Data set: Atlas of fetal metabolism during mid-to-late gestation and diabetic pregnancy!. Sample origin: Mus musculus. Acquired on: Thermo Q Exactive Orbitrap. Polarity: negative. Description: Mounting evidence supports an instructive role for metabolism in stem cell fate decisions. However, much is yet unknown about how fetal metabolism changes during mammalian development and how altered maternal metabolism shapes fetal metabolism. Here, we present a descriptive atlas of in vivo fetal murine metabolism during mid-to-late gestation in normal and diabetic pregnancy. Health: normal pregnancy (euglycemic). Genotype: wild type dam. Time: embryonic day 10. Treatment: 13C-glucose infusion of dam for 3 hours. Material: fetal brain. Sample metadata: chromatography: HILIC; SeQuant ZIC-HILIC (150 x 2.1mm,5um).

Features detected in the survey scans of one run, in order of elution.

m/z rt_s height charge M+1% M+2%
230.0751 729 9.9e3 - - -
476.1445 729 9.0e3 - - -
389.0229 729 8.9e3 - - -
289.0588 729 8.3e3 - - -
182.8972 732 1.0e5 - - -
210.0036 732 3.6e4 - - -
131.9926 732 2.2e4 - - -
345.0590 732 1.8e4 - - -
307.0283 732 1.4e4 - - -
391.0017 732 1.3e4 - - -
158.0810 732 1.2e4 - - -
349.0447 732 1.2e4 - - -
166.0134 732 1.2e4 - - -
467.0005 732 1.1e4 - - -
118.9028 732 1.0e4 - - -
176.8943 732 1.0e4 - - -
263.0801 732 9.6e3 - - -
260.1287 732 9.1e3 - - -
448.9900 732 9.1e3 - - -
127.9469 732 8.6e3 - - -
445.0052 732 8.2e3 - - -
182.9304 736 3.8e4 - - -
156.9199 736 1.1e4 - - -
260.9096 736 8.4e3 - - -
209.0082 739 1.6e5 1 10 -
112.0026 739 1.5e5 - - -
183.9877 739 1.1e5 - - -
258.9206 739 8.7e4 - - -
182.9877 739 6.9e4 - - -
165.9964 739 1.0e4 - - -
342.0434 742 1.3e5 1 13 -
159.5263 742 4.3e4 2 18 -
364.0256 742 3.9e4 - - -
198.9876 742 3.4e4 - - -
316.8897 742 1.4e4 - - -
225.9986 742 1.2e4 - - -
128.0704 742 8.8e3 - - -
120.0442 742 8.2e3 - - -
302.0512 745 1.3e5 1 13 -
183.0279 745 9.2e4 - - -
